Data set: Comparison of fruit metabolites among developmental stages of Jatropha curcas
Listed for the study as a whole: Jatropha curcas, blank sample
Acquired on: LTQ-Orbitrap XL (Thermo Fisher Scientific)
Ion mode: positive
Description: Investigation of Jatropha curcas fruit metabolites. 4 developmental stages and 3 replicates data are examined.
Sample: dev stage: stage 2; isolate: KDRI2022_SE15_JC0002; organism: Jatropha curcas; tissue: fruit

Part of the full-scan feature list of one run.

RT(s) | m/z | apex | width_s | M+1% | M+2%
745 | 575.643 | 9.0e4 | 12 | - | -
745 | 268.124 | 7.3e4 | 7 | - | -
745 | 268.071 | 6.6e4 | 5 | - | -
746 | 204.027 | 2.3e5 | 43 | - | -
746 | 176.032 | 1.5e5 | 43 | - | -
746 | 174.118 | 1.4e5 | 7 | - | -
746 | 318.166 | 1.3e5 | 9 | - | -
746 | 276.155 | 7.3e4 | 7 | - | -
746 | 237.087 | 7.3e4 | 11 | - | -
748 | 250.050 | 1.2e5 | 39 | - | -
748 | 235.081 | 7.3e4 | 12 | - | -
748 | 353.155 | 6.5e4 | 14 | - | -
748 | 534.109 | 6.4e4 | 16 | - | -
750 | 348.176 | 3.0e5 | 9 | 13 | -
750 | 600.178 | 2.8e5 | 11 | 20 | -
750 | 384.098 | 2.6e5 | 14 | 47 | -
750 | 358.170 | 2.4e5 | 9 | - | -
750 | 171.028 | 2.2e5 | 7 | - | -
750 | 230.642 | 1.7e5 | 9 | - | -
750 | 179.091 | 1.3e5 | 9 | - | -
750 | 161.081 | 1.3e5 | 14 | - | -
750 | 341.144 | 6.8e4 | 5 | - | -
750 | 190.144 | 6.5e4 | 11 | - | -
752 | 449.069 | 2.4e5 | 9 | - | -
752 | 221.095 | 1.1e5 | 11 | - | -
752 | 215.536 | 1.1e5 | 28 | - | -
752 | 355.029 | 1.0e5 | 16 | - | -
752 | 431.058 | 7.9e4 | 9 | - | -
752 | 306.166 | 7.6e4 | 9 | - | -
754 | 403.045 | 6.4e5 | 28 | 15 | -
754 | 261.144 | 3.0e5 | 11 | 11 | -
754 | 191.103 | 2.4e5 | 14 | - | -
754 | 206.531 | 2.2e5 | 28 | - | -
754 | 214.517 | 1.8e5 | 30 | - | -
754 | 311.124 | 9.8e4 | 7 | - | -
754 | 333.176 | 8.6e4 | 11 | - | -
754 | 328.160 | 8.1e4 | 14 | - | -
755 | 152.056 | 2.7e5 | 9 | - | -
755 | 518.092 | 2.6e5 | 20 | 49 | -
755 | 689.114 | 2.0e5 | 22 | 29 | -
755 | 464.176 | 1.6e5 | 9 | - | -
755 | 203.139 | 1.5e5 | 9 | - | -
755 | 976.953 | 1.5e5 | 28 | 28 | -
755 | 851.168 | 9.7e4 | 18 | - | -
755 | 344.066 | 9.3e4 | 24 | - | -
755 | 593.218 | 8.1e4 | 9 | - | -
755 | 697.082 | 7.6e4 | 18 | - | -
757 | 687.137 | 6.2e5 | 18 | - | -
757 | 371.037 | 4.4e5 | 24 | 13 | 8
757 | 186.076 | 2.6e5 | 16 | 9 | -
757 | 180.087 | 2.0e5 | 22 | - | -
757 | 684.631 | 1.4e5 | 18 | 48 | -
757 | 239.102 | 1.2e5 | 16 | - | -
757 | 352.556 | 1.0e5 | 22 | - | -
757 | 510.103 | 9.8e4 | 18 | - | -
757 | 941.355 | 9.6e4 | 22 | - | -
757 | 198.542 | 9.0e4 | 28 | - | -
757 | 858.152 | 7.1e4 | 15 | - | -
757 | 526.580 | 7.0e4 | 18 | - | -
757 | 356.067 | 6.9e4 | 26 | - | -
757 | 571.176 | 6.8e4 | 9 | - | -
759 | 204.086 | 2.5e5 | 20 | 10 | -
759 | 684.187 | 2.4e5 | 18 | 22 | -
759 | 1016.204 | 8.6e4 | 15 | 76 | -
759 | 977.455 | 8.4e4 | 28 | - | -
759 | 172.032 | 7.9e4 | 20 | - | -
759 | 290.171 | 7.3e4 | 9 | - | -
759 | 350.099 | 7.0e4 | 20 | - | -
761 | 616.173 | 5.4e5 | 11 | 24 | -
761 | 137.046 | 1.5e5 | 11 | - | -
761 | 272.160 | 1.4e5 | 9 | - | -
761 | 285.096 | 1.0e5 | 11 | - | -
761 | 1015.260 | 8.5e4 | 16 | - | -
763 | 649.218 | 3.2e5 | 11 | 27 | -
763 | 189.123 | 2.8e5 | 9 | - | -
763 | 512.160 | 2.5e5 | 13 | 17 | -
763 | 378.139 | 2.2e5 | 15 | 14 | -
763 | 274.176 | 2.1e5 | 9 | - | -
763 | 1021.188 | 1.8e5 | 18 | 44 | 17
763 | 503.103 | 1.7e5 | 16 | 22 | -
763 | 269.088 | 1.7e5 | 11 | - | -
763 | 948.247 | 1.7e5 | 11 | 55 | -
763 | 657.187 | 1.7e5 | 9 | 27 | -
763 | 850.166 | 1.5e5 | 18 | 76 | -
763 | 253.128 | 1.2e5 | 9 | - | -
763 | 521.197 | 1.0e5 | 11 | - | -
763 | 1006.288 | 9.5e4 | 11 | 64 | -
763 | 778.226 | 9.3e4 | 9 | - | -
763 | 1346.331 | 8.4e4 | 16 | 113 | 26
763 | 973.324 | 8.4e4 | 7 | - | -
763 | 676.140 | 6.9e4 | 18 | 81 | -
764 | 487.165 | 3.9e5 | 13 | 24 | -
764 | 811.271 | 1.9e5 | 7 | 34 | -
764 | 149.081 | 1.9e5 | 18 | - | -
764 | 688.141 | 1.8e5 | 20 | - | -
764 | 819.240 | 1.3e5 | 9 | 40 | -
764 | 844.235 | 1.2e5 | 13 | 41 | -
764 | 376.123 | 1.2e5 | 18 | - | -
764 | 692.115 | 1.1e5 | 18 | 36 | -
764 | 223.117 | 9.6e4 | 20 | - | -
764 | 827.208 | 9.2e4 | 9 | - | -
764 | 477.123 | 9.0e4 | 18 | - | -
764 | 1353.263 | 8.1e4 | 15 | 58 | -
764 | 131.070 | 7.7e4 | 33 | - | -
764 | 289.092 | 7.2e4 | 13 | - | -
764 | 674.214 | 6.2e4 | 7 | - | -
764 | 981.292 | 6.2e4 | 9 | 67 | -
766 | 252.109 | 4.0e5 | 9 | - | -
766 | 684.129 | 2.9e5 | 18 | - | -
766 | 703.111 | 2.5e5 | 18 | 28 | -
766 | 1014.257 | 1.8e5 | 18 | - | -
766 | 352.112 | 1.5e5 | 22 | - | -
766 | 519.092 | 1.2e5 | 22 | - | -
766 | 258.145 | 1.2e5 | 9 | - | -
766 | 526.078 | 1.2e5 | 20 | 15 | -
766 | 859.136 | 1.1e5 | 18 | - | -
766 | 858.654 | 7.2e4 | 15 | - | -
768 | 355.063 | 5.2e5 | 28 | - | -
768 | 200.128 | 4.9e5 | 15 | 10 | -
768 | 352.055 | 3.4e5 | 22 | - | -
768 | 618.166 | 2.9e5 | 8 | - | -
768 | 638.149 | 1.5e5 | 8 | 23 | -
768 | 976.452 | 1.4e5 | 28 | - | -
768 | 360.041 | 1.4e5 | 24 | - | -
768 | 448.240 | 7.9e4 | 11 | - | -
770 | 357.039 | 2.7e5 | 28 | 15 | -
770 | 449.069 | 2.1e5 | 11 | 14 | -
770 | 808.171 | 1.3e5 | 11 | 34 | -
770 | 348.176 | 6.9e4 | 9 | - | -
772 | 323.069 | 2.2e5 | 10 | - | -
772 | 416.869 | 1.1e5 | 8 | - | -
772 | 284.134 | 8.8e4 | 9 | - | -
772 | 431.058 | 8.6e4 | 13 | - | -
772 | 276.155 | 8.0e4 | 11 | - | -
772 | 303.166 | 7.4e4 | 8 | - | -
772 | 383.144 | 7.1e4 | 9 | - | -
772 | 593.218 | 7.1e4 | 9 | - | -
774 | 449.224 | 1.5e5 | 10 | - | -
774 | 201.626 | 6.6e4 | 6 | - | -
776 | 491.198 | 2.2e5 | 10 | 19 | -
776 | 503.282 | 1.0e5 | 10 | - | -
776 | 549.251 | 8.6e4 | 10 | - | -
778 | 306.166 | 2.5e5 | 10 | - | -
778 | 516.490 | 2.4e5 | 8 | 54 | -
778 | 516.741 | 2.3e5 | 8 | - | -
778 | 818.412 | 2.1e5 | 63 | - | -
778 | 188.092 | 1.1e5 | 14 | - | -
778 | 688.652 | 9.2e4 | 8 | 68 | -
778 | 361.208 | 8.0e4 | 10 | - | -
778 | 551.853 | 7.3e4 | 86 | - | -
780 | 203.139 | 2.5e5 | 8 | - | -
780 | 227.034 | 8.1e4 | 25 | - | -
780 | 361.171 | 7.9e4 | 8 | - | -
780 | 209.024 | 7.8e4 | 19 | - | -
780 | 172.152 | 6.2e4 | 99 | - | -
782 | 250.050 | 1.6e5 | 25 | 21 | -
782 | 279.100 | 1.6e5 | 10 | - | -
782 | 269.081 | 1.6e5 | 21 | - | -
782 | 389.202 | 1.5e5 | 10 | - | -
782 | 188.121 | 1.3e5 | 10 | - | -
782 | 223.057 | 1.0e5 | 59 | - | -
782 | 333.176 | 8.2e4 | 10 | - | -
782 | 329.050 | 7.7e4 | 21 | - | -
782 | 834.908 | 6.6e4 | 17 | - | -
784 | 176.032 | 1.8e5 | 59 | - | -
784 | 151.096 | 1.2e5 | 19 | - | -
785 | 204.027 | 2.9e5 | 58 | - | -
785 | 512.160 | 1.9e5 | 14 | 20 | -
785 | 297.242 | 1.1e5 | 60 | - | -
785 | 300.289 | 1.0e5 | 29 | - | -
785 | 367.081 | 7.8e4 | 14 | - | -
785 | 317.181 | 7.7e4 | 10 | - | -
787 | 290.171 | 5.4e5 | 10 | - | -
787 | 297.118 | 2.5e5 | 10 | - | -
787 | 205.113 | 1.8e5 | 8 | - | -
787 | 135.065 | 1.6e5 | 10 | - | -
787 | 328.160 | 1.5e5 | 10 | - | -
787 | 214.118 | 7.8e4 | 10 | - | -
787 | 521.197 | 6.7e4 | 8 | - | -
789 | 538.127 | 6.2e5 | 11 | 15 | 8
789 | 149.081 | 1.5e5 | 10 | - | -
789 | 461.224 | 1.2e5 | 11 | - | -
791 | 166.121 | 4.9e5 | 10 | 15 | -
791 | 298.149 | 2.1e5 | 8 | - | -
791 | 347.192 | 1.2e5 | 10 | - | -
791 | 188.115 | 1.1e5 | 10 | - | -
791 | 331.234 | 1.1e5 | 10 | - | -
791 | 227.044 | 1.0e5 | 17 | - | -
791 | 303.145 | 9.5e4 | 10 | - | -
791 | 315.076 | 6.6e4 | 10 | - | -
793 | 403.045 | 4.4e5 | 16 | 14 | -
793 | 689.113 | 4.3e5 | 12 | 27 | -
793 | 355.063 | 3.0e5 | 16 | 16 | -
793 | 297.060 | 2.4e5 | 12 | 18 | -
793 | 159.076 | 2.3e5 | 10 | - | -
793 | 449.069 | 2.3e5 | 16 | 18 | -
793 | 449.224 | 2.2e5 | 10 | 27 | -
793 | 371.037 | 2.1e5 | 16 | 13 | -
793 | 976.452 | 1.4e5 | 14 | 102 | -
793 | 153.018 | 1.4e5 | 14 | - | -
793 | 206.102 | 1.3e5 | 10 | - | -
793 | 352.055 | 1.3e5 | 12 | 39 | -
793 | 647.145 | 1.3e5 | 10 | - | -
793 | 687.137 | 1.1e5 | 12 | 38 | -
793 | 279.050 | 1.0e5 | 12 | - | -
793 | 153.017 | 9.6e4 | 12 | - | -
793 | 518.092 | 9.5e4 | 8 | - | -
793 | 190.050 | 9.2e4 | 12 | - | -
793 | 375.128 | 8.6e4 | 8 | - | -
793 | 629.134 | 8.3e4 | 8 | - | -
793 | 360.041 | 7.0e4 | 10 | - | -
793 | 198.542 | 6.8e4 | 18 | - | -
795 | 146.081 | 3.1e5 | 14 | - | -
795 | 206.531 | 1.8e5 | 16 | 14 | -
795 | 214.517 | 9.4e4 | 14 | 24 | -
797 | 171.029 | 2.3e5 | 16 | 8 | -
797 | 348.176 | 9.2e4 | 10 | - | -
797 | 294.181 | 8.5e4 | 10 | - | -
797 | 276.155 | 7.7e4 | 10 | - | -
797 | 431.058 | 7.7e4 | 16 | - | -
799 | 147.594 | 1.2e5 | 8 | - | -
799 | 334.160 | 1.1e5 | 19 | - | -
799 | 331.197 | 1.1e5 | 10 | - | -
799 | 357.039 | 1.0e5 | 10 | - | -
799 | 578.266 | 9.1e4 | 8 | - | -
799 | 665.155 | 6.7e4 | 8 | - | -
801 | 212.092 | 5.5e5 | 10 | 9 | -
801 | 346.197 | 5.2e5 | 8 | 14 | -
801 | 286.092 | 3.0e5 | 10 | - | -
801 | 124.039 | 1.4e5 | 8 | - | -
801 | 566.770 | 9.4e4 | 8 | - | -
803 | 177.034 | 3.9e5 | 41 | - | -
803 | 161.081 | 2.3e5 | 10 | - | -
803 | 103.095 | 2.0e5 | 1637 | - | -
803 | 143.070 | 1.1e5 | 10 | - | -
803 | 296.124 | 7.0e4 | 10 | - | -
805 | 181.126 | 1.4e5 | 10 | - | -
805 | 237.133 | 8.8e4 | 10 | - | -
805 | 195.063 | 7.4e4 | 58 | - | -
805 | 251.034 | 6.9e4 | 77 | - | -
807 | 195.123 | 2.1e5 | 8 | - | -
807 | 541.280 | 1.6e5 | 58 | - | -
807 | 186.118 | 1.4e5 | 8 | - | -
807 | 527.048 | 7.7e4 | 18 | 21 | -
807 | 473.223 | 6.6e4 | 12 | - | -
807 | 207.086 | 6.2e4 | 10 | - | -
809 | 510.021 | 1.3e5 | 14 | - | -
809 | 389.203 | 6.6e4 | 13 | - | -
811 | 269.113 | 4.2e5 | 10 | 15 | -
811 | 260.160 | 2.0e5 | 10 | - | -
813 | 171.149 | 4.5e5 | 259 | - | -
813 | 430.191 | 2.0e5 | 10 | - | -
813 | 218.060 | 1.5e5 | 79 | - | -
813 | 199.029 | 1.4e5 | 84 | - | -
813 | 304.150 | 1.0e5 | 10 | - | -
813 | 318.166 | 8.9e4 | 10 | - | -
813 | 184.133 | 7.9e4 | 34 | - | -
813 | 317.182 | 7.2e4 | 10 | - | -
813 | 176.013 | 7.1e4 | 33 | - | -
813 | 174.076 | 6.5e4 | 29 | - | -
815 | 177.034 | 5.0e5 | 21 | - | -
815 | 1118.722 | 1.6e5 | 58 | 63 | 26
815 | 818.913 | 1.6e5 | 343 | - | -
815 | 134.987 | 1.5e5 | 82 | - | -
815 | 305.086 | 1.4e5 | 19 | - | -
815 | 611.286 | 1.1e5 | 345 | 19 | -
815 | 209.126 | 9.8e4 | 8 | - | -
815 | 281.247 | 9.6e4 | 230 | 20 | -
815 | 201.992 | 7.1e4 | 77 | - | -
815 | 343.197 | 7.0e4 | 10 | - | -
815 | 182.985 | 6.8e4 | 65 | - | -
815 | 201.008 | 6.3e4 | 52 | - | -
816 | 215.139 | 5.6e5 | 23 | 10 | -
816 | 506.132 | 1.8e5 | 10 | 20 | -
816 | 206.048 | 1.5e5 | 10 | - | -
816 | 180.124 | 1.5e5 | 8 | - | -
816 | 374.181 | 9.5e4 | 8 | - | -
816 | 476.122 | 7.7e4 | 11 | - | -
818 | 419.213 | 3.1e5 | 9 | 17 | -
818 | 300.107 | 2.5e5 | 13 | 17 | -
818 | 130.008 | 2.0e5 | 84 | - | -
818 | 296.124 | 1.5e5 | 9 | - | -
818 | 143.039 | 1.0e5 | 77 | - | -
818 | 138.055 | 9.4e4 | 13 | - | -
818 | 179.013 | 6.9e4 | 79 | - | -
820 | 239.102 | 1.8e5 | 9 | - | -
820 | 411.951 | 7.0e4 | 11 | - | -
820 | 834.407 | 6.8e4 | 63 | - | -
822 | 144.065 | 5.1e5 | 8 | - | -
822 | 166.123 | 3.0e5 | 9 | - | -
822 | 312.129 | 1.1e5 | 9 | - | -
822 | 220.154 | 1.0e5 | 15 | - | -
822 | 318.202 | 9.5e4 | 9 | - | -
822 | 598.785 | 9.4e4 | 7 | - | -
822 | 202.144 | 8.2e4 | 17 | - | -
822 | 243.650 | 7.6e4 | 7 | - | -
822 | 361.208 | 7.3e4 | 9 | - | -
824 | 362.155 | 9.2e4 | 9 | - | -
824 | 520.261 | 6.3e4 | 9 | - | -
826 | 286.128 | 1.8e5 | 7 | - | -
826 | 227.044 | 1.8e5 | 9 | 20 | -
826 | 449.069 | 1.5e5 | 15 | 16 | -
826 | 334.161 | 1.4e5 | 7 | - | -
826 | 371.037 | 1.3e5 | 11 | - | -
826 | 206.531 | 1.1e5 | 9 | - | -
826 | 260.160 | 9.4e4 | 9 | - | -
826 | 484.166 | 9.2e4 | 9 | - | -
826 | 214.517 | 8.9e4 | 11 | - | -
826 | 305.065 | 8.0e4 | 11 | - | -
826 | 976.452 | 8.0e4 | 11 | 119 | -
826 | 215.536 | 7.3e4 | 13 | - | -
828 | 682.182 | 6.3e5 | 9 | 26 | 6
828 | 403.045 | 4.5e5 | 11 | 16 | -
828 | 689.114 | 3.1e5 | 9 | 32 | -
828 | 253.118 | 2.2e5 | 9 | 15 | -
828 | 355.063 | 2.1e5 | 13 | 14 | -
828 | 297.061 | 1.3e5 | 11 | 16 | -
828 | 153.018 | 1.2e5 | 11 | - | -
828 | 647.145 | 1.2e5 | 7 | - | -
828 | 259.129 | 1.1e5 | 13 | - | -
828 | 476.139 | 1.1e5 | 9 | - | -
828 | 171.029 | 9.7e4 | 11 | - | -
828 | 153.017 | 9.1e4 | 11 | - | -
828 | 351.111 | 9.1e4 | 15 | - | -
828 | 629.134 | 9.1e4 | 7 | - | -
828 | 310.139 | 8.4e4 | 9 | - | -
828 | 352.055 | 8.2e4 | 11 | 52 | -
828 | 687.137 | 7.4e4 | 9 | - | -
828 | 361.171 | 7.4e4 | 9 | - | -
829 | 844.235 | 1.0e5 | 8 | - | -
829 | 537.103 | 9.9e4 | 11 | 24 | -
829 | 209.126 | 8.7e4 | 9 | - | -
829 | 200.121 | 8.6e4 | 8 | - | -
829 | 447.244 | 7.6e4 | 9 | - | -
829 | 294.144 | 6.7e4 | 8 | - | -
831 | 519.092 | 3.0e5 | 10 | 25 | -
831 | 417.198 | 1.9e5 | 8 | - | -
831 | 288.191 | 1.7e5 | 8 | - | -
831 | 517.116 | 1.3e5 | 10 | - | -
831 | 1006.288 | 1.2e5 | 8 | - | -
831 | 477.124 | 9.6e4 | 10 | - | -
831 | 533.090 | 7.9e4 | 10 | - | -
833 | 582.239 | 3.0e5 | 8 | 23 | -
833 | 420.186 | 1.4e5 | 8 | - | -
833 | 384.347 | 8.5e4 | 14 | 25 | -
833 | 317.182 | 6.4e4 | 8 | - | -
835 | 478.388 | 2.4e5 | 14 | 27 | -
835 | 173.076 | 2.0e5 | 12 | - | -
835 | 1188.800 | 2.0e5 | 12 | 76 | 27
835 | 250.237 | 9.4e4 | 14 | - | -
835 | 345.144 | 9.1e4 | 8 | - | -
835 | 150.073 | 9.0e4 | 8 | - | -
835 | 283.128 | 8.1e4 | 10 | - | -
835 | 314.269 | 7.7e4 | 18 | - | -
835 | 318.202 | 6.8e4 | 8 | - | -
835 | 356.315 | 6.8e4 | 14 | - | -
837 | 418.170 | 3.4e5 | 10 | 17 | -
837 | 348.176 | 2.6e5 | 16 | 16 | -
837 | 370.367 | 2.5e5 | 14 | 23 | -
837 | 375.187 | 1.3e5 | 10 | - | -
837 | 267.134 | 1.1e5 | 10 | - | -
837 | 177.102 | 1.0e5 | 8 | - | -
837 | 362.192 | 8.8e4 | 10 | - | -
837 | 342.336 | 8.5e4 | 14 | 22 | -
837 | 238.201 | 7.3e4 | 16 | - | -
837 | 286.237 | 7.3e4 | 14 | - | -
839 | 452.175 | 9.9e4 | 8 | - | -
839 | 304.150 | 9.7e4 | 10 | - | -
841 | 177.034 | 4.4e5 | 23 | - | -
841 | 547.571 | 1.3e5 | 8 | - | -
841 | 332.181 | 1.1e5 | 8 | - | -
843 | 297.108 | 3.9e5 | 9 | 15 | -
843 | 163.096 | 2.2e5 | 8 | - | -
843 | 276.155 | 1.7e5 | 8 | - | -
843 | 325.149 | 1.5e5 | 8 | - | -
843 | 145.086 | 1.2e5 | 10 | - | -
843 | 286.092 | 1.1e5 | 9 | - | -
843 | 352.684 | 1.0e5 | 9 | 34 | -
845 | 376.171 | 2.4e5 | 9 | 17 | -
845 | 350.192 | 2.0e5 | 7 | - | -
845 | 318.166 | 1.7e5 | 15 | 15 | -
845 | 390.186 | 1.1e5 | 9 | - | -
845 | 332.170 | 6.5e4 | 13 | - | -
847 | 315.029 | 4.0e5 | 13 | 11 | -
847 | 329.127 | 2.2e5 | 7 | - | -
847 | 429.514 | 1.7e5 | 7 | 50 | -
847 | 183.036 | 1.6e5 | 15 | 13 | -
847 | 503.246 | 1.0e5 | 9 | - | -
847 | 171.528 | 8.6e4 | 15 | - | -
847 | 375.086 | 7.4e4 | 13 | - | -
847 | 344.990 | 7.4e4 | 15 | - | -
849 | 267.047 | 3.9e5 | 16 | 11 | -
849 | 513.081 | 3.5e5 | 9 | 22 | -
849 | 757.140 | 3.4e5 | 9 | 35 | -
849 | 361.034 | 3.4e5 | 13 | 14 | -
849 | 157.049 | 2.6e5 | 11 | - | -
849 | 281.113 | 2.4e5 | 9 | - | -
849 | 857.156 | 2.3e5 | 9 | 37 | -
849 | 199.060 | 2.1e5 | 11 | - | -
849 | 559.087 | 2.0e5 | 9 | 21 | -
